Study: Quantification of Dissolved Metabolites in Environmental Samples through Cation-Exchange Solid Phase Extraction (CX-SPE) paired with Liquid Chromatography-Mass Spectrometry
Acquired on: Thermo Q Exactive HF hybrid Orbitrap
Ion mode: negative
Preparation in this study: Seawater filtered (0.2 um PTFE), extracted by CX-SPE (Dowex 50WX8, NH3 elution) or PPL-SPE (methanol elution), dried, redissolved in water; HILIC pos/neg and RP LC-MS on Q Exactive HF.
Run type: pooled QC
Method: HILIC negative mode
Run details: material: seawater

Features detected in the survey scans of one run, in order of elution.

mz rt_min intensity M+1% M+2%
131.045 10.93 1.2e5 - -
61.010 10.93 5.2e4 - -
227.527 10.93 4.6e4 - -
293.892 10.93 4.0e4 - -
94.996 10.94 6.9e4 - -
219.089 10.94 4.4e4 - -
251.106 10.96 4.0e4 - -
130.050 10.97 1.7e5 - -
61.017 10.97 1.6e5 - -
212.130 10.97 5.7e4 - -
143.034 10.99 1.0e5 - -
94.997 10.99 5.9e4 - -
254.698 11.00 9.5e4 27 -
125.899 11.00 7.2e4 - -
61.027 11.00 6.1e4 - -
240.089 11.00 3.9e4 - -
127.039 11.00 3.9e4 - -
808.121 11.02 6.2e4 - -
114.935 11.04 1.3e5 - -
403.557 11.04 1.1e5 27 -
136.936 11.04 7.9e4 - -
74.961 11.07 4.5e4 - -
215.093 11.07 4.4e4 - -
147.056 11.07 4.1e4 - -
144.056 11.09 2.6e5 - -
173.045 11.09 2.4e5 - -
116.024 11.09 1.8e5 - -
89.013 11.09 1.8e5 - -
146.035 11.09 1.4e5 - -
210.079 11.09 1.2e5 - -
135.056 11.09 1.2e5 - -
134.072 11.09 1.2e5 - -
228.089 11.09 1.1e5 - -
165.078 11.09 1.0e5 - -
158.047 11.09 9.6e4 - -
191.057 11.09 9.0e4 - -
110.043 11.09 8.4e4 - -
160.062 11.09 7.6e4 - -
158.072 11.09 7.5e4 - -
176.057 11.09 5.4e4 - -
232.084 11.09 5.4e4 - -
172.051 11.09 5.3e4 - -
227.105 11.09 5.1e4 - -
158.055 11.09 4.7e4 - -
135.019 11.09 4.4e4 - -
207.089 11.09 4.2e4 - -
229.084 11.09 4.1e4 - -
149.035 11.09 4.0e4 - -
190.062 11.09 3.9e4 - -
201.089 11.09 3.8e4 - -
131.046 11.12 1.3e5 - -
61.002 11.12 7.2e4 - -
267.073 11.12 6.8e4 - -
207.992 11.12 6.6e4 - -
184.020 11.12 4.3e4 - -
229.018 11.14 1.9e5 - -
200.986 11.14 1.8e5 - -
174.962 11.14 9.3e4 - -
212.019 11.14 5.4e4 - -
118.050 11.15 1.2e5 - -
114.004 11.15 1.2e5 - -
205.073 11.15 6.8e4 - -
145.061 11.17 2.7e5 - -
203.489 11.17 4.7e4 - -
61.017 11.18 1.7e5 - -
156.951 11.18 4.0e4 - -
137.046 11.20 4.6e4 - -
141.030 11.20 3.8e4 - -
130.061 11.22 4.2e4 - -
214.081 11.23 1.4e5 - -
94.963 11.23 6.1e4 - -
116.928 11.27 1.7e5 - -
233.924 11.27 1.7e5 - -
310.903 11.27 1.5e5 - -
194.906 11.27 1.4e5 - -
88.039 11.27 8.6e4 - -
171.006 11.27 8.0e4 - -
94.997 11.27 5.4e4 - -
183.008 11.27 4.1e4 - -
318.097 11.28 6.6e4 - -
94.963 11.28 5.1e4 - -
382.991 11.28 4.1e4 - -
170.046 11.28 3.9e4 - -
195.008 11.28 3.8e4 - -
113.023 11.30 3.8e4 - -
191.989 11.32 9.1e4 - -
157.061 11.32 7.5e4 - -
155.946 11.33 2.3e5 - -
215.997 11.33 8.2e4 - -
216.922 11.33 5.7e4 - -
125.017 11.35 3.9e4 - -
229.018 11.36 7.6e4 - -
212.131 11.38 4.9e4 - -
61.027 11.40 6.7e4 - -
227.525 11.40 4.7e4 - -
61.009 11.40 4.4e4 - -
286.891 11.40 4.1e4 - -
156.944 11.41 1.6e5 - -
110.035 11.43 2.3e5 - -
94.029 11.43 1.4e5 - -
156.056 11.43 8.7e4 - -
162.078 11.43 6.9e4 - -
223.074 11.43 4.9e4 - -
196.002 11.43 4.8e4 - -
84.044 11.43 4.4e4 - -
108.032 11.43 4.3e4 - -
114.935 11.44 1.1e5 - -
61.018 11.44 5.7e4 - -
76.003 11.44 4.3e4 - -
251.106 11.44 4.1e4 - -
99.008 11.44 4.0e4 - -
257.013 11.48 6.4e4 - -
350.045 11.51 5.1e4 - -
212.017 11.51 4.5e4 - -
172.071 11.51 4.2e4 - -
132.039 11.53 3.9e4 - -
395.006 11.56 4.8e4 - -
149.083 11.56 4.1e4 - -
214.081 11.59 1.5e5 - -
373.024 11.59 1.2e5 - -
94.997 11.59 5.6e4 - -
212.132 11.59 5.0e4 - -
132.020 11.59 4.6e4 - -
66.009 11.61 2.7e5 - -
104.034 11.61 2.5e5 - -
346.057 11.61 7.6e4 - -
225.100 11.62 3.3e5 10 12
61.997 11.62 2.6e5 - -
134.972 11.62 5.5e4 - -
61.002 11.64 1.4e5 - -
90.970 11.64 1.4e5 - -
114.935 11.64 1.0e5 - -
61.027 11.66 4.6e4 - -
139.032 11.67 5.1e4 - -
428.851 11.67 4.0e4 - -
417.976 11.69 3.8e4 - -
94.962 11.70 5.1e4 - -
212.020 11.70 4.2e4 - -
133.040 11.74 1.4e5 - -
210.078 11.74 1.2e5 - -
183.067 11.74 1.2e5 - -
142.040 11.74 8.1e4 - -
200.058 11.74 7.0e4 - -
169.052 11.74 6.2e4 - -
229.084 11.74 5.2e4 - -
182.047 11.74 4.5e4 - -
135.019 11.74 4.3e4 - -
131.044 11.74 4.2e4 - -
121.059 11.74 4.1e4 - -
187.074 11.74 4.0e4 - -
153.030 11.74 4.0e4 - -
240.089 11.74 3.9e4 - -
158.055 11.74 3.9e4 - -
218.105 11.74 3.8e4 - -
192.078 11.74 3.8e4 - -
167.053 11.77 3.8e4 - -
353.061 11.79 5.0e4 - -
227.525 11.82 4.0e4 - -
198.954 11.83 4.2e4 - -
94.040 11.83 4.0e4 - -
137.046 11.83 3.9e4 - -
377.087 11.85 6.2e4 - -
341.110 11.87 2.8e5 16 -
66.009 11.89 3.3e5 - -
111.055 11.89 1.9e5 - -
137.940 11.89 1.4e5 - -
69.008 11.89 1.0e5 - -
94.004 11.89 9.5e4 - -
211.074 11.89 6.3e4 - -
117.020 11.89 5.8e4 - -
132.020 11.89 4.9e4 - -
152.002 11.89 4.8e4 - -
215.068 11.89 4.5e4 - -
132.039 11.89 4.1e4 - -
156.951 11.89 4.0e4 - -
155.046 11.89 3.9e4 - -
147.067 11.90 2.6e5 - -
108.019 11.90 2.1e5 - -
108.056 11.90 1.2e5 - -
185.083 11.90 1.1e5 - -
134.072 11.90 1.1e5 - -
196.063 11.90 7.4e4 - -
148.062 11.90 5.6e4 - -
149.054 11.90 5.1e4 - -
223.074 11.90 4.8e4 - -
197.083 11.90 4.5e4 - -
155.036 11.90 4.5e4 - -
76.987 11.90 4.4e4 - -
128.034 11.92 1.1e5 - -
234.922 11.92 1.0e5 - -
212.016 11.92 4.3e4 - -
256.915 11.95 5.8e4 - -
428.851 11.95 4.2e4 - -
168.027 11.95 4.1e4 - -
146.045 11.97 3.1e5 - -
138.022 11.97 1.7e5 - -
139.006 11.97 1.5e5 - -
267.073 11.97 4.9e4 - -
161.045 11.98 1.5e5 - -
76.003 12.02 6.9e4 - -
